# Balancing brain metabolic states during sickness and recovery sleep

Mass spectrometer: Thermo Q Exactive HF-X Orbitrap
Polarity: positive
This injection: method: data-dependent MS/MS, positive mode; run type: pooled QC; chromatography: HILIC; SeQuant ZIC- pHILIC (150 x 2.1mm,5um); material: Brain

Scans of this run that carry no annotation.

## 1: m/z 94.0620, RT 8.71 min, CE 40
<pre>
62.031=2
68.653=2
94.065=100
</pre>

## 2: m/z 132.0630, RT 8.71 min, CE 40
<pre>
87.055=4
90.055=100
114.066=3
</pre>

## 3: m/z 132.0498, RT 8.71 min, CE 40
<pre>
87.055=4
90.055=100
114.066=3
</pre>

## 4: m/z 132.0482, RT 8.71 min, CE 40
<pre>
87.055=4
90.055=100
114.066=3
</pre>

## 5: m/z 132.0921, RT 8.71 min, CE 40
<pre>
87.055=4
90.055=100
114.066=3
</pre>

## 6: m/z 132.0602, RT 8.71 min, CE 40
<pre>
87.055=4
90.055=100
114.066=3
</pre>

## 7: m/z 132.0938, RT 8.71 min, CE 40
<pre>
87.055=4
90.055=100
114.066=3
</pre>

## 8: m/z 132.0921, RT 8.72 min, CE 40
<pre>
87.055=5
90.055=100
114.066=3
</pre>

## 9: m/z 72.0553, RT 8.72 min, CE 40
<pre>
61.017=99
69.250=100
</pre>

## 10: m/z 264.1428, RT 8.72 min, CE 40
<pre>
90.055=30
91.058=12
132.077=100
133.081=67
</pre>

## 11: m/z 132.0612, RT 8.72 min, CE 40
<pre>
87.055=4
90.055=100
114.066=3
115.050=2
</pre>

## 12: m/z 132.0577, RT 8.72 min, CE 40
<pre>
87.055=4
90.055=100
114.066=3
</pre>

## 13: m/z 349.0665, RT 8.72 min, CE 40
<pre>
97.028=8
98.032=7
136.062=100
137.066=81
</pre>

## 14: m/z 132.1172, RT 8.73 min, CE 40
<pre>
87.055=4
90.055=100
114.066=3
</pre>

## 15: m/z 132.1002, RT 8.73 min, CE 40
<pre>
87.055=4
90.055=100
114.066=3
</pre>

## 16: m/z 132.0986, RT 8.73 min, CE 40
<pre>
87.055=4
90.055=100
114.066=3
</pre>

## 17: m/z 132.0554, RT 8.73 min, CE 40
<pre>
87.055=4
90.055=100
114.066=3
</pre>

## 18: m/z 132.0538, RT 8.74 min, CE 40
<pre>
87.055=5
90.055=100
114.066=3
</pre>

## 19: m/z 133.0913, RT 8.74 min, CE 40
<pre>
87.055=3
88.059=4
90.055=62
91.058=100
115.070=4
116.054=2
</pre>

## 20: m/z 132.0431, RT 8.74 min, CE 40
<pre>
87.055=4
90.055=100
114.066=3
</pre>

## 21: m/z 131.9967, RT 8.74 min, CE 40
<pre>
87.055=4
90.055=100
114.066=3
</pre>

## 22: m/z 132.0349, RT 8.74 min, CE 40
<pre>
87.055=4
90.055=100
114.066=3
</pre>

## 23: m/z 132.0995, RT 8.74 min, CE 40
<pre>
87.055=4
90.055=100
114.066=3
</pre>

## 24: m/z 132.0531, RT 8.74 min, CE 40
<pre>
87.055=4
90.055=100
114.066=3
</pre>

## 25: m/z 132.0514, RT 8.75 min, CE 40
<pre>
87.055=4
90.055=100
114.066=3
</pre>

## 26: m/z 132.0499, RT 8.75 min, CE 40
<pre>
87.055=4
90.055=100
114.066=3
</pre>

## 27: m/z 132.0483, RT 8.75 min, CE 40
<pre>
87.055=4
90.055=100
114.066=3
</pre>

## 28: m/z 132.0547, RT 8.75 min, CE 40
<pre>
87.055=4
90.055=100
114.066=3
</pre>

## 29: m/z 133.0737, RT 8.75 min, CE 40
<pre>
88.059=3
90.055=54
91.058=100
115.070=3
</pre>

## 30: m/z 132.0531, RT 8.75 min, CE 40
<pre>
87.055=4
90.055=100
114.066=3
</pre>

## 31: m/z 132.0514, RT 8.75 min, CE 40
<pre>
87.055=5
90.055=100
114.066=3
</pre>

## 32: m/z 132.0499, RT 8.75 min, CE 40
<pre>
87.055=4
90.055=100
114.066=3
</pre>

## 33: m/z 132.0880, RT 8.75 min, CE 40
<pre>
87.055=4
90.055=100
114.066=3
</pre>

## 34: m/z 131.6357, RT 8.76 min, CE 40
<pre>
87.055=4
90.055=100
114.066=3
115.050=2
</pre>

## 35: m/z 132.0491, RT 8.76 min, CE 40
<pre>
87.055=4
90.055=100
114.066=3
</pre>

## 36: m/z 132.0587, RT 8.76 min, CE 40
<pre>
87.055=5
90.055=100
114.066=3
</pre>

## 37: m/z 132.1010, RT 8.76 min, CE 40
<pre>
87.055=4
90.055=100
114.066=3
</pre>

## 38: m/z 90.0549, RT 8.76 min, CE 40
<pre>
55.473=14
90.055=100
</pre>

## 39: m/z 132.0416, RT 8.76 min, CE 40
<pre>
87.055=5
90.055=100
114.066=3
</pre>

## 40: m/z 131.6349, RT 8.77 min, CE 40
<pre>
87.055=5
90.055=100
114.066=3
</pre>

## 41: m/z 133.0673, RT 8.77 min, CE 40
<pre>
87.055=2
88.058=4
90.055=57
91.058=100
115.069=4
116.053=3
</pre>

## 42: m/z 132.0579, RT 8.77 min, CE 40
<pre>
87.055=4
90.055=100
114.066=3
</pre>

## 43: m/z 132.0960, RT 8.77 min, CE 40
<pre>
87.055=4
90.055=100
114.066=3
</pre>

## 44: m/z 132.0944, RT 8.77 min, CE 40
<pre>
87.055=4
90.055=100
114.066=3
</pre>

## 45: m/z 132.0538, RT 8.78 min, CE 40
<pre>
87.055=5
90.055=100
114.066=3
</pre>

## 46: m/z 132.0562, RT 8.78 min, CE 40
<pre>
87.055=5
90.055=100
114.066=3
</pre>

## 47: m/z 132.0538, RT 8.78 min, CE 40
<pre>
87.055=4
90.055=100
114.066=3
</pre>

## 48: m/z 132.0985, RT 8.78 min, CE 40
<pre>
87.055=5
90.055=100
114.066=3
</pre>

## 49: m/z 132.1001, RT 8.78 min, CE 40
<pre>
87.055=4
90.055=100
114.066=2
</pre>

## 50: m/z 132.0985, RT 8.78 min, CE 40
<pre>
87.055=4
90.055=100
114.066=3
</pre>

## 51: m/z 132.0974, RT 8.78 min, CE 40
<pre>
87.055=4
90.055=100
114.066=3
</pre>

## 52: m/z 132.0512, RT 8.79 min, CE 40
<pre>
87.055=4
90.055=100
114.066=3
</pre>

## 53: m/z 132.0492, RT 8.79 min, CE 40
<pre>
87.055=4
90.055=100
114.066=3
</pre>

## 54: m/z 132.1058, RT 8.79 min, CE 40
<pre>
87.055=4
90.055=100
114.066=3
</pre>

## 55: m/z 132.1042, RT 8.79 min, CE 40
<pre>
87.055=4
90.055=100
114.066=3
</pre>

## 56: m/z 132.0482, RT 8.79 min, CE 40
<pre>
87.055=4
90.055=100
114.066=3
</pre>

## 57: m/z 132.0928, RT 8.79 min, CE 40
<pre>
87.055=4
90.055=100
114.066=3
</pre>

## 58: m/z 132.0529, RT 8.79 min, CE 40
<pre>
87.055=5
90.055=100
114.066=3
</pre>

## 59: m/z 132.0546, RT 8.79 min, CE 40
<pre>
87.055=4
90.055=100
114.066=3
</pre>

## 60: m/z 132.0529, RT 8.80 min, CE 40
<pre>
87.055=4
90.055=100
114.066=3
</pre>

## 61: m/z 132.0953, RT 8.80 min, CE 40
<pre>
87.055=4
90.055=100
114.066=3
</pre>

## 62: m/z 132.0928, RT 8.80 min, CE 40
<pre>
87.055=4
90.055=100
114.066=3
</pre>

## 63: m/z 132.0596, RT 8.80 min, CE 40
<pre>
87.055=5
90.055=100
114.066=3
</pre>
